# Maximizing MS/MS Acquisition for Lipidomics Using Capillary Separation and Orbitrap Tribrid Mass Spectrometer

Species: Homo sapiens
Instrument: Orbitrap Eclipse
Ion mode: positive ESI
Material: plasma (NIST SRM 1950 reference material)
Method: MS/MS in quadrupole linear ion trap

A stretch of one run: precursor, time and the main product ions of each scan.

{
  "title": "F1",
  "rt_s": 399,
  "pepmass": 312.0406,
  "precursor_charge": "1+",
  "data": {"73.0440": 0.06,"91.0081": 0.18,"107.9851": 0.06,"176.0491": 1.00,"189.9570": 0.05,"221.1220": 0.19,"222.1270": 0.29,"225.0420": 0.07,"226.0650": 0.15,"239.0920": 0.12,"240.0291": 0.37,"243.8990": 0.05,"253.9870": 0.05,"264.1350": 0.24}
}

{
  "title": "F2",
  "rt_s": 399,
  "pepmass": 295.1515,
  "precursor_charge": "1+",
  "data": {"64.9141": 0.02,"73.0851": 0.16,"81.0240": 0.04,"90.9321": 1.00,"102.0561": 0.04,"123.1090": 0.05,"158.9470": 0.27,"202.1710": 0.03,"216.1900": 0.02,"225.0331": 0.72,"227.0450": 0.12}
}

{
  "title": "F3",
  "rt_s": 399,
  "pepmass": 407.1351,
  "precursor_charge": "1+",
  "data": {"80.9950": 0.78,"90.8880": 0.67,"122.9800": 0.80,"134.9780": 0.91,"136.0830": 0.55,"143.0371": 0.49,"162.0251": 0.49,"164.0780": 0.42,"204.0261": 0.43,"210.0350": 1.00,"225.9361": 0.33,"227.9821": 0.36,"271.8520": 0.52,"339.8280": 0.45}
}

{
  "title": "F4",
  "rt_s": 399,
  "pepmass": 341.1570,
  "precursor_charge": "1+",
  "data": {"73.0311": 0.72,"80.9950": 0.22,"91.0460": 1.00,"98.9921": 0.69,"104.9650": 0.15,"144.9360": 0.11,"146.8330": 0.12,"160.9830": 0.14,"183.1751": 0.16,"204.9550": 0.15,"209.0121": 0.30,"244.8590": 0.15,"272.9620": 0.35,"324.9140": 0.17}
}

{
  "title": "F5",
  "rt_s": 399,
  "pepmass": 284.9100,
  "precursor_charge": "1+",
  "data": {"62.9660": 0.03,"80.9520": 1.00,"84.0120": 0.03,"90.9911": 0.37,"99.0100": 0.03,"123.1010": 0.04,"135.0030": 0.03,"144.9940": 0.03,"149.0101": 0.14,"158.8940": 0.07,"217.0040": 0.04,"224.9171": 0.02,"242.8730": 0.03,"268.9350": 0.06}
}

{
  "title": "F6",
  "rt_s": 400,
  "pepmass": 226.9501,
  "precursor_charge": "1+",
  "data": {"54.9940": 0.53,"55.9030": 0.14,"69.0400": 0.12,"72.9890": 0.10,"83.1041": 0.16,"84.0800": 0.22,"84.9361": 0.11,"86.9400": 0.10,"90.8740": 1.00,"91.9281": 0.47,"99.0390": 0.10,"145.0271": 0.16,"200.1711": 0.19,"210.0251": 0.17}
}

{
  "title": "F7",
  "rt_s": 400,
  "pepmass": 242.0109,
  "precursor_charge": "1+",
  "data": {"86.0691": 0.91,"99.0470": 0.10,"101.0330": 0.30,"114.0710": 0.25,"122.9930": 0.13,"126.0480": 0.63,"157.9041": 0.93,"160.0121": 0.39,"163.9610": 0.11,"168.0051": 1.00,"175.8920": 0.34,"213.9720": 0.25,"215.9670": 0.78,"234.0070": 0.13}
}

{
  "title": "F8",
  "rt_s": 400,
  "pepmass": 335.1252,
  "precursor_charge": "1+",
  "data": {"81.0200": 0.43,"90.9870": 0.14,"100.9931": 0.12,"123.0511": 0.23,"144.1400": 0.13,"149.0200": 0.11,"150.0620": 0.11,"162.0100": 0.18,"182.0360": 0.17,"199.8651": 0.56,"200.1760": 0.47,"204.0251": 0.12,"210.0660": 1.00,"267.9340": 0.25}
}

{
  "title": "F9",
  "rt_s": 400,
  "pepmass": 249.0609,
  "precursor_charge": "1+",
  "data": {"57.0030": 0.28,"80.9410": 0.27,"95.0620": 0.21,"106.0541": 0.24,"107.0280": 0.38,"118.0610": 0.61,"133.0710": 0.22,"161.1000": 0.96,"189.1530": 0.24,"190.9790": 1.00,"193.0640": 0.66,"203.0081": 0.29,"220.7511": 0.27,"221.0751": 0.39}
}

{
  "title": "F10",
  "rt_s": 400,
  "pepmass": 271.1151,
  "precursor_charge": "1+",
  "data": {"56.9510": 0.05,"81.0190": 0.10,"82.9870": 0.06,"90.9851": 0.05,"104.9980": 0.38,"116.9130": 0.07,"123.0841": 0.07,"134.9881": 1.00,"144.9260": 0.06,"165.0070": 0.03,"202.9990": 0.10,"212.9910": 0.03,"220.9021": 0.06,"242.8781": 0.07}
}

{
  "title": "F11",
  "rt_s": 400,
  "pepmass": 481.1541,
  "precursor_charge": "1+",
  "data": {"80.9730": 0.42,"82.9581": 0.32,"90.9091": 0.50,"158.8760": 0.47,"208.8850": 0.32,"216.9100": 0.84,"218.9190": 1.00,"226.9171": 0.50,"230.9350": 0.23,"276.9781": 0.32,"286.9700": 0.15,"300.9980": 0.15,"314.9660": 0.16,"344.8700": 0.15}
}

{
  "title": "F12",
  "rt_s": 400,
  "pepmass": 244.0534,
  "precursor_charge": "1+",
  "data": {"54.9110": 0.32,"57.0530": 0.13,"83.0861": 0.49,"84.9601": 0.54,"87.0230": 0.39,"102.0891": 0.32,"103.0031": 0.19,"104.0390": 0.37,"144.0690": 1.00,"159.9770": 0.24,"164.0690": 0.20,"170.0791": 0.20,"176.0510": 0.13,"226.0540": 0.15}
}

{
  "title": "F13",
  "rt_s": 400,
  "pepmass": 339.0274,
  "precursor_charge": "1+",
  "data": {"80.8790": 0.19,"82.9430": 0.12,"90.9530": 0.44,"105.0250": 0.32,"134.9910": 1.00,"144.9530": 0.10,"158.9160": 0.16,"172.9400": 0.28,"185.1040": 0.10,"203.0461": 0.85,"221.0070": 0.12,"242.8650": 0.12,"270.8841": 0.43,"281.0540": 0.07}
}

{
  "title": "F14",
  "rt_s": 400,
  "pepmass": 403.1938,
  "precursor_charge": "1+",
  "data": {"80.9440": 0.31,"99.0260": 0.31,"123.0480": 0.32,"149.0280": 0.32,"197.0181": 0.34,"221.0370": 0.47,"222.1490": 0.48,"225.0100": 0.74,"226.0370": 0.79,"239.1030": 0.46,"240.0760": 0.53,"295.9921": 0.50,"296.3030": 0.36,"403.1930": 1.00}
}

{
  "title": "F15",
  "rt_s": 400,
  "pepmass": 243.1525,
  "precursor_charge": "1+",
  "data": {"43.9330": 0.07,"57.0410": 0.15,"61.9130": 0.12,"81.0821": 0.20,"84.0151": 0.11,"85.0140": 0.14,"102.0441": 1.00,"103.0011": 0.07,"123.0810": 0.36,"128.0860": 0.05,"143.1160": 0.21,"144.9901": 0.12,"193.1390": 0.17,"202.0990": 0.26}
}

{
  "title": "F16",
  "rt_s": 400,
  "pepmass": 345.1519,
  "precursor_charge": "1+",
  "data": {"80.9441": 0.65,"82.9201": 0.48,"90.9160": 0.42,"102.0561": 0.26,"123.0941": 0.18,"140.9521": 0.19,"158.9171": 0.14,"188.9400": 0.10,"204.0210": 0.26,"208.9740": 0.13,"218.9040": 0.16,"222.0681": 0.74,"287.0370": 0.12,"345.1570": 1.00}
}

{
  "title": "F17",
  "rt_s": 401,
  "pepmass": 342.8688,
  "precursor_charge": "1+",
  "data": {"80.8791": 1.00,"91.0451": 0.48,"102.1401": 0.06,"105.0651": 0.05,"123.1451": 0.12,"143.1040": 0.09,"145.0550": 0.05,"148.9870": 0.08,"158.8891": 0.10,"202.0760": 0.12,"206.9610": 0.06,"216.1370": 0.04,"216.9541": 0.08,"274.8810": 0.04}
}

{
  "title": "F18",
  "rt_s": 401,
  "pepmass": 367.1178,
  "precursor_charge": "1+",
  "data": {"80.9031": 0.28,"84.9320": 0.20,"91.0160": 0.30,"104.9621": 0.47,"162.8970": 0.22,"173.0520": 0.12,"190.9751": 0.17,"225.9850": 0.57,"230.9601": 0.31,"240.9151": 0.31,"244.0450": 1.00,"248.9630": 0.27,"270.7860": 0.13,"298.9160": 0.15}
}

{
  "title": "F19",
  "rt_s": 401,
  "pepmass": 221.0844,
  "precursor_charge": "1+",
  "data": {"73.0281": 0.54,"74.0320": 0.06,"74.9781": 0.18,"80.9720": 0.06,"91.0400": 0.39,"92.0820": 0.06,"93.0230": 0.17,"94.9880": 0.07,"104.9630": 0.06,"149.0170": 1.00,"163.0280": 0.07,"177.0910": 0.09,"205.0560": 0.24,"208.9920": 0.17}
}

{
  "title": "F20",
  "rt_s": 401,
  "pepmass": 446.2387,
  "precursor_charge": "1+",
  "data": {"73.0250": 0.26,"91.0691": 0.26,"99.1011": 0.46,"102.0700": 0.30,"149.1180": 0.10,"149.9601": 0.10,"167.0381": 0.12,"202.1781": 0.13,"246.0710": 0.12,"325.9830": 0.12,"342.0240": 0.11,"346.1511": 0.10,"358.9740": 0.37,"359.9041": 1.00}
}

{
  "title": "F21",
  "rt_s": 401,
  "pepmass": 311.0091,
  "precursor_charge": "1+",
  "data": {"73.0411": 0.16,"80.9690": 0.06,"91.0350": 0.22,"106.9460": 0.06,"109.0231": 0.05,"134.9730": 0.15,"174.9890": 0.36,"184.9730": 0.06,"221.0170": 0.75,"225.0641": 0.46,"231.0200": 0.12,"239.0590": 1.00,"242.8710": 0.25,"251.0921": 0.06}
}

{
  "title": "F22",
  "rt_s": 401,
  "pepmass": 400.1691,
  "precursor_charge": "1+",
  "data": {"80.9540": 0.10,"100.9890": 0.08,"102.1330": 0.11,"123.0490": 0.16,"193.0660": 0.09,"202.0150": 0.12,"215.0330": 0.14,"221.0891": 1.00,"240.9591": 0.08,"259.1320": 0.17,"268.8960": 0.14,"269.2470": 0.10,"331.9720": 0.08,"352.2020": 0.63}
}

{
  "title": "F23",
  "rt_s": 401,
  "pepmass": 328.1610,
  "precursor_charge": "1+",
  "data": {"81.0430": 0.28,"99.0520": 0.14,"102.0411": 0.46,"123.0840": 0.55,"134.0480": 0.13,"143.0701": 0.35,"144.9371": 0.16,"187.0891": 0.20,"202.0810": 0.51,"221.1581": 0.82,"225.0830": 0.25,"228.0500": 0.44,"239.1130": 0.86,"328.1570": 1.00}
}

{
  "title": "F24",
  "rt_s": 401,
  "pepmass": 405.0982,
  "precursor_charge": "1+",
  "data": {"64.9530": 0.37,"80.9741": 1.00,"82.9120": 0.54,"90.9850": 0.70,"104.9710": 0.85,"135.0331": 0.47,"142.9280": 0.30,"164.9540": 0.34,"200.9951": 0.57,"208.9060": 0.30,"216.8720": 0.36,"224.9270": 0.40,"230.9530": 0.39,"336.9400": 0.41}
}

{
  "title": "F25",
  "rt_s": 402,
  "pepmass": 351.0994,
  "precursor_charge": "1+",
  "data": {"80.9310": 0.63,"90.9130": 0.29,"105.0150": 1.00,"123.1250": 0.32,"184.1531": 0.25,"202.1330": 0.30,"214.9950": 0.24,"225.0580": 0.39,"228.0220": 0.39,"231.0110": 0.23,"242.8660": 0.70,"282.7290": 0.22,"283.0751": 0.27,"292.8961": 0.50}
}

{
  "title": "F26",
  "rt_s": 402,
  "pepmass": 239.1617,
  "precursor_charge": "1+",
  "data": {"44.9011": 0.16,"56.9210": 0.07,"81.0490": 0.06,"89.0160": 0.16,"91.0871": 0.53,"95.1271": 0.05,"105.0940": 0.14,"109.0431": 0.05,"111.0780": 0.07,"123.0631": 0.07,"129.9800": 0.07,"133.0481": 0.06,"163.1341": 0.06,"221.0421": 1.00}
}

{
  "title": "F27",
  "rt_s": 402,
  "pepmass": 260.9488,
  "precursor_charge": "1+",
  "data": {"62.9371": 0.05,"80.8901": 0.80,"82.9570": 0.08,"120.0220": 0.05,"134.9070": 1.00,"148.9730": 0.07,"159.9850": 0.05,"161.0141": 0.05,"176.8820": 0.09,"200.9710": 0.06,"203.0550": 0.12,"215.1321": 0.05,"219.0290": 0.06,"243.1040": 0.12}
}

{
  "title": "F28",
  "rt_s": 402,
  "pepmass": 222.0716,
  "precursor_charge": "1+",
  "data": {"72.9970": 0.40,"73.9721": 0.18,"80.9201": 0.03,"91.0301": 0.43,"92.0810": 0.24,"100.1341": 0.04,"163.9100": 0.02,"165.9870": 0.05,"174.1230": 0.02,"180.1321": 0.02,"202.0180": 0.05,"204.0811": 1.00,"207.1510": 0.02,"208.0980": 0.03}
}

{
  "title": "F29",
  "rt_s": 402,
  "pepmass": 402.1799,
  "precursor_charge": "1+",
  "data": {"80.9041": 0.42,"91.0090": 0.46,"99.0410": 0.55,"123.0201": 0.50,"149.0591": 0.38,"197.0981": 0.37,"221.0441": 0.56,"222.0781": 0.53,"225.0400": 0.97,"225.9760": 1.00,"239.1620": 0.60,"240.0700": 0.73,"255.1071": 0.37,"296.0781": 0.81}
}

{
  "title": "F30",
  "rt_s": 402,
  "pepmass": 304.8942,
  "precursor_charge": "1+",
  "data": {"81.0210": 0.03,"90.9581": 0.10,"102.1280": 0.03,"123.1500": 0.03,"135.0161": 0.02,"164.0070": 1.00,"202.0760": 0.02}
}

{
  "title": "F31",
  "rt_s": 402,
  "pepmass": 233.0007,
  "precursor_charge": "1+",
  "data": {"56.9780": 0.25,"59.0890": 0.24,"80.9620": 0.16,"82.9171": 0.25,"90.9330": 0.24,"96.9780": 0.92,"104.8740": 1.00,"147.1491": 0.16,"153.0211": 0.24,"159.0720": 0.21,"175.0530": 0.27,"177.1230": 0.25,"187.0291": 0.21,"215.2090": 0.21}
}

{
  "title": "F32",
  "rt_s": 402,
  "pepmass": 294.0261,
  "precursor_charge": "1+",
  "data": {"80.9910": 0.38,"91.0381": 0.20,"101.1220": 0.20,"102.0151": 0.43,"103.0600": 0.25,"123.0350": 0.56,"124.0990": 0.33,"143.0950": 0.21,"145.0380": 0.42,"164.0181": 1.00,"170.9431": 0.20,"176.0610": 0.25,"202.1880": 0.87,"226.0910": 0.49}
}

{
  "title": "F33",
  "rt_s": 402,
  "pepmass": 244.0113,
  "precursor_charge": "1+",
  "data": {"54.9851": 0.73,"57.0090": 0.25,"83.0360": 0.96,"84.9781": 1.00,"87.0230": 0.46,"102.0441": 0.80,"103.0480": 0.37,"104.0940": 0.32,"123.1080": 0.31,"144.1120": 0.97,"159.9041": 0.40,"164.0141": 0.34,"169.9980": 0.27,"226.0530": 0.34}
}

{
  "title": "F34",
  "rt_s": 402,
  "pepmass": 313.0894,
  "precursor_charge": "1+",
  "data": {"81.0070": 0.03,"91.0311": 1.00,"99.0210": 0.06,"149.0630": 0.49,"176.9780": 0.04,"181.0661": 0.05,"223.0850": 0.02,"225.0670": 0.07,"226.9800": 0.02,"241.0020": 0.03,"244.8820": 0.06}
}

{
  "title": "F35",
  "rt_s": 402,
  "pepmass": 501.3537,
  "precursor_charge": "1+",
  "data": {"102.1240": 1.00,"123.0590": 0.24,"142.0401": 0.11,"158.9491": 0.14,"184.1210": 0.17,"200.1080": 0.59,"203.1260": 0.13,"216.1581": 0.12,"257.0861": 0.39,"302.1391": 0.22,"356.1780": 0.21,"401.2241": 0.23,"471.2050": 0.20,"483.3121": 0.17}
}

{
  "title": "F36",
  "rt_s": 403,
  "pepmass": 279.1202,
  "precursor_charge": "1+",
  "data": {"56.9680": 0.10,"58.9230": 0.03,"60.9861": 0.03,"80.9361": 0.41,"82.9490": 0.07,"87.0700": 0.04,"90.9650": 0.13,"104.9740": 0.02,"142.9310": 0.08,"148.9601": 1.00,"161.0660": 0.03,"162.8800": 0.03,"221.0110": 0.08,"242.9420": 0.02}
}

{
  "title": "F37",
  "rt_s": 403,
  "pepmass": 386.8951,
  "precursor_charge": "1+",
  "data": {"80.9140": 0.47,"90.9700": 0.18,"123.1230": 0.26,"135.0390": 1.00,"143.1160": 0.17,"182.9180": 0.20,"191.0420": 0.32,"220.9610": 0.15,"225.0480": 0.25,"227.0930": 0.28,"250.8810": 0.32,"255.1001": 0.21,"270.9810": 0.29,"329.0020": 0.23}
}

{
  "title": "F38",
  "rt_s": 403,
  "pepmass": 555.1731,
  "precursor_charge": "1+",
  "data": {"104.9441": 0.36,"216.1100": 0.32,"216.9411": 1.00,"226.9601": 0.30,"230.9690": 0.64,"240.9270": 0.70,"252.8701": 0.29,"283.0291": 0.26,"293.0470": 0.25,"298.0330": 0.23,"350.9460": 0.43,"360.8360": 0.27,"366.8750": 0.38,"419.1971": 0.24}
}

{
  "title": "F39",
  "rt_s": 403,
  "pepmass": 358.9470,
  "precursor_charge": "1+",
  "data": {"80.9690": 0.84,"91.0061": 0.38,"96.8780": 0.48,"98.9800": 1.00,"99.9341": 0.37,"102.0891": 0.49,"105.0100": 0.98,"174.9640": 0.32,"222.9061": 0.71,"232.9930": 0.55,"240.7790": 0.32,"242.9021": 0.38,"259.0970": 0.73,"300.9091": 0.91}
}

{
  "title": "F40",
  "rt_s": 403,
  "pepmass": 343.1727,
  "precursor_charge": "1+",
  "data": {"80.9420": 1.00,"86.0730": 0.17,"91.0080": 0.54,"102.0710": 0.10,"105.0571": 0.07,"123.0930": 0.26,"143.0690": 0.20,"149.0120": 0.11,"158.9570": 0.13,"163.0090": 0.10,"202.0591": 0.25,"216.8880": 0.10,"220.0140": 0.18,"274.9930": 0.07}
}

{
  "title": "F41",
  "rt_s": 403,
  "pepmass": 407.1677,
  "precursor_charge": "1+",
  "data": {"82.9390": 0.06,"90.9910": 0.12,"104.9750": 0.06,"134.9951": 1.00,"145.0260": 0.05,"158.9080": 0.07,"203.0540": 0.28,"220.9220": 0.05,"227.0010": 0.07,"242.9130": 0.05,"270.9060": 0.28,"288.9791": 0.10,"292.9720": 0.06,"339.0570": 0.06}
}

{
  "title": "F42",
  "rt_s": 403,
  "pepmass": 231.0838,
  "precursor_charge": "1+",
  "data": {"64.9451": 0.68,"80.9710": 0.55,"82.9570": 0.12,"90.9650": 0.14,"104.9751": 1.00,"107.0900": 0.12,"109.1241": 0.11,"123.1011": 0.12,"158.8421": 0.11,"162.9540": 0.42,"170.9910": 0.15,"175.0370": 0.14,"189.1721": 0.12,"212.9150": 0.11}
}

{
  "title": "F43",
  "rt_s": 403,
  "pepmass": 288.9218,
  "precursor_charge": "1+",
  "data": {"80.9441": 0.08,"82.9631": 0.03,"87.9211": 0.05,"90.9721": 1.00,"99.0850": 0.04,"105.0520": 0.10,"148.0721": 0.31,"162.9760": 0.05,"166.0450": 0.19,"168.9630": 0.06,"220.8060": 0.07,"221.1310": 0.07,"229.0311": 0.03,"230.9261": 0.04}
}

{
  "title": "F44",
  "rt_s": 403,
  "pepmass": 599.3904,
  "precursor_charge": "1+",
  "data": {"84.0200": 0.11,"102.0540": 0.43,"123.1030": 0.22,"159.0060": 0.04,"166.1380": 0.10,"184.1690": 0.87,"202.0540": 0.08,"216.0381": 1.00,"285.1801": 0.12,"298.1591": 1.00,"302.1600": 0.17,"385.2650": 0.65,"467.1850": 0.05,"499.2560": 0.23}
}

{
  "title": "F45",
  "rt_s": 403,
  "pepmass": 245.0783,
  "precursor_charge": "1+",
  "data": {"54.9400": 0.07,"64.9570": 0.08,"84.1011": 0.20,"84.9010": 0.08,"86.0001": 0.06,"98.9110": 0.07,"105.0310": 0.06,"126.0260": 0.08,"145.0800": 0.22,"160.9840": 0.05,"177.0390": 0.08,"204.0030": 0.11,"221.9490": 0.05,"245.0780": 1.00}
}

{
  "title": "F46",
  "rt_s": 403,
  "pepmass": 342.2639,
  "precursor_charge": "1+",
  "data": {"58.0131": 0.03,"64.9280": 0.03,"72.9861": 0.06,"74.0170": 0.03,"81.0460": 0.07,"86.0630": 1.00,"91.1180": 0.06,"99.0400": 0.05,"101.0550": 0.06,"112.1220": 0.07,"161.8920": 0.03,"168.0830": 0.03,"282.0130": 0.03,"299.9960": 0.07}
}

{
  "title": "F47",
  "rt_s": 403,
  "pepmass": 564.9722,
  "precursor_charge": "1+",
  "data": {"105.0070": 0.18,"134.9730": 0.10,"159.0370": 0.13,"172.9260": 0.12,"226.9371": 0.58,"240.9680": 1.00,"292.9500": 0.29,"303.0060": 0.17,"308.9880": 0.14,"361.0260": 0.23,"371.1200": 0.10,"376.7220": 0.09,"382.7190": 0.09,"429.0250": 0.16}
}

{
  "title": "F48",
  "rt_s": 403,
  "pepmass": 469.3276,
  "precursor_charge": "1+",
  "data": {"86.1050": 0.29,"123.0451": 0.75,"168.0491": 1.00,"184.1210": 0.57,"202.0520": 0.14,"265.0790": 0.12,"270.9641": 0.11,"286.0981": 0.13,"289.1320": 0.19,"302.1811": 0.28,"329.3021": 0.22,"368.9310": 0.26,"369.3080": 0.49,"410.3220": 0.16}
}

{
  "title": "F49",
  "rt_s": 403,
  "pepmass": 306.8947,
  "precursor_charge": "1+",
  "data": {"80.9620": 0.10,"83.0420": 0.09,"90.9871": 1.00,"99.0781": 0.09,"120.9760": 0.08,"164.9910": 0.09,"166.0450": 0.09,"170.8710": 0.57,"190.9860": 0.30,"238.9270": 0.11,"246.9720": 0.08,"249.1391": 0.50,"265.0000": 0.09,"288.9800": 0.13}
}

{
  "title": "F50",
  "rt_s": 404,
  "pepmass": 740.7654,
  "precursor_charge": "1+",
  "data": {"81.0220": 0.19,"216.8380": 1.00,"226.9250": 0.41,"264.8321": 0.16,"274.9101": 0.13,"284.8870": 0.14,"298.9041": 0.11,"333.0560": 0.12,"342.8690": 0.32,"352.7810": 0.20,"400.8590": 0.36,"410.9030": 0.42,"420.9810": 0.12,"422.7520": 0.11}
}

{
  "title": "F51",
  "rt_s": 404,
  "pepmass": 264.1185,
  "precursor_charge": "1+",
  "data": {"57.9881": 0.11,"81.0011": 0.04,"123.1041": 0.07,"144.1490": 0.05,"165.8461": 0.02,"195.9681": 0.04,"201.8020": 0.03,"202.1470": 0.04,"204.0361": 0.52,"205.9610": 0.04,"220.0260": 0.02,"221.1780": 0.03,"222.0470": 1.00,"246.0940": 0.04}
}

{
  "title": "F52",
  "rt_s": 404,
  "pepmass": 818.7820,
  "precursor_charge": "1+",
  "data": {"91.0320": 0.09,"158.9340": 0.16,"216.9180": 1.00,"226.9350": 0.65,"284.8160": 0.09,"295.1341": 0.12,"342.6770": 0.14,"342.9970": 0.21,"352.9000": 0.37,"410.8000": 0.34,"411.3551": 0.10,"420.8500": 0.09,"446.8841": 0.10,"478.7730": 0.10}
}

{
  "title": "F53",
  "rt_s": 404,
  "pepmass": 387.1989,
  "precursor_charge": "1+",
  "data": {"80.9670": 0.49,"102.1170": 0.37,"123.0990": 0.46,"135.0050": 1.00,"143.0840": 0.42,"148.9980": 0.43,"183.0460": 0.48,"191.0710": 0.38,"225.0500": 0.56,"227.0340": 0.93,"241.0990": 0.46,"250.9760": 0.50,"255.1301": 0.67,"300.9910": 0.38}
}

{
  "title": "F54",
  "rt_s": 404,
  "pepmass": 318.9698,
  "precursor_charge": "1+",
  "data": {"80.9510": 0.66,"82.9670": 0.11,"90.9400": 0.10,"98.9461": 0.21,"134.9241": 1.00,"138.9050": 0.12,"183.0271": 0.16,"190.9640": 0.37,"203.0470": 0.86,"225.1680": 0.09,"250.8160": 0.09,"251.2291": 0.09,"258.9661": 0.10,"260.8921": 0.14}
}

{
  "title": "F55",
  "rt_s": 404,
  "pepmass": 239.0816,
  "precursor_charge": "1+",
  "data": {"56.9090": 0.07,"73.0070": 0.24,"80.9490": 0.06,"89.0991": 0.20,"91.0491": 0.41,"95.0420": 0.06,"105.0010": 0.11,"109.0770": 0.08,"123.0120": 0.11,"129.9970": 0.07,"165.0281": 0.06,"166.9821": 0.06,"182.9990": 0.06,"221.1120": 1.00}
}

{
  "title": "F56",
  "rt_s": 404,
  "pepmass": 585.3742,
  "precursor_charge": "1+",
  "data": {"84.1060": 0.17,"102.0681": 0.97,"123.1571": 0.18,"166.1261": 0.09,"184.1161": 0.65,"202.1411": 0.81,"215.9550": 0.08,"284.1950": 1.00,"302.0351": 0.24,"385.2480": 0.58,"402.2210": 0.19,"449.2581": 0.17,"467.2130": 0.19,"485.2380": 0.45}
}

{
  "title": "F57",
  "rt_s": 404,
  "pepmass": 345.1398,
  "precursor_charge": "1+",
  "data": {"82.9341": 0.47,"90.8730": 0.37,"102.1261": 0.18,"123.0510": 0.16,"140.9371": 0.18,"158.8840": 0.10,"188.9751": 0.10,"197.1380": 0.10,"204.0130": 0.38,"208.9230": 0.11,"217.0320": 0.09,"222.0571": 1.00,"276.8960": 0.09,"286.9370": 0.12}
}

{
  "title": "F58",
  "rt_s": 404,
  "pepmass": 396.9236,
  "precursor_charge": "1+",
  "data": {"80.8950": 0.20,"91.0191": 0.11,"135.0381": 1.00,"200.9521": 0.06,"203.0440": 0.28,"217.0390": 0.09,"221.0860": 0.07,"260.9620": 0.09,"270.7370": 0.14,"271.1171": 0.09,"282.8790": 0.07,"292.7970": 0.07,"329.0890": 0.17,"338.8370": 0.07}
}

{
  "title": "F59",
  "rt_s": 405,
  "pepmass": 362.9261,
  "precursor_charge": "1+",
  "data": {"80.9710": 0.13,"90.9130": 1.00,"91.9150": 0.29,"102.0390": 0.05,"123.0450": 0.05,"143.1061": 0.06,"149.0740": 0.06,"158.9480": 0.48,"159.9840": 0.35,"176.0751": 0.08,"202.1040": 0.07,"228.0190": 0.12,"264.1380": 0.09,"295.7990": 0.05}
}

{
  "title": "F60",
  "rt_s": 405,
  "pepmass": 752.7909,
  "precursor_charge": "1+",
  "data": {"91.0870": 0.22,"216.8850": 0.62,"218.9090": 0.72,"226.9430": 1.00,"277.0310": 0.17,"344.8740": 0.34,"352.8340": 0.29,"354.8050": 0.26,"384.8590": 0.16,"412.9340": 0.42,"420.8190": 0.17,"422.8710": 0.28,"480.9010": 0.26,"548.7180": 0.14}
}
